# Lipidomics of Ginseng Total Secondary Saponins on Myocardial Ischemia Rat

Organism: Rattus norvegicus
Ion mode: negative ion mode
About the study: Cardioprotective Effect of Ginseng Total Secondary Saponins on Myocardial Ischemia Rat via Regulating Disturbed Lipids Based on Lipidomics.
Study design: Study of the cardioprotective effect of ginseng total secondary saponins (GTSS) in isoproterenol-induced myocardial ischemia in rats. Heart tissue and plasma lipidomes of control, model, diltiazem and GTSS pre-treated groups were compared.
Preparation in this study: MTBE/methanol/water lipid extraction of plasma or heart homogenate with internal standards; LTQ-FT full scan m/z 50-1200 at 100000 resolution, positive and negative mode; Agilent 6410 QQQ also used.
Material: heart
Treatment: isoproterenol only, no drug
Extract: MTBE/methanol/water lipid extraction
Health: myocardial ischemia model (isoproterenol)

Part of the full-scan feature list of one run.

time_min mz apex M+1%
11.82 901.544 6.2e3 -
11.82 871.552 6.0e3 -
11.82 715.423 5.1e3 56
11.84 905.477 1.2e4 -
11.84 966.548 1.1e4 55
11.84 916.532 6.7e3 -
11.84 925.580 3.0e3 -
11.84 888.534 2.2e3 -
11.86 438.750 8.2e3 -
11.86 918.493 3.3e3 -
11.86 823.491 2.7e3 -
11.86 867.539 1.9e3 -
11.88 745.502 1.1e4 37
11.90 1010.536 1.0e4 47
11.90 736.492 9.5e3 46
11.90 747.566 3.1e3 -
11.91 437.285 8.1e3 43
11.91 891.550 6.9e3 -
11.91 864.532 5.5e3 79
11.91 828.478 3.6e3 -
11.91 815.543 2.9e3 -
11.91 932.519 2.1e3 -
11.91 413.278 1.9e3 -
11.91 830.560 1.7e3 -
11.91 874.786 1.6e3 -
11.91 874.847 1.5e3 -
11.91 874.934 1.4e3 -
11.93 871.549 7.2e3 57
11.93 832.513 6.3e3 -
11.93 868.550 3.9e3 -
11.93 790.503 2.1e3 -
11.95 627.408 2.7e3 -
11.95 426.788 2.6e3 -
11.95 856.574 2.4e3 -
11.97 901.505 7.9e3 -
11.97 927.536 4.4e3 -
11.97 432.243 2.7e3 -
11.99 782.497 1.5e4 37
11.99 951.521 1.5e4 60
11.99 841.499 1.4e4 38
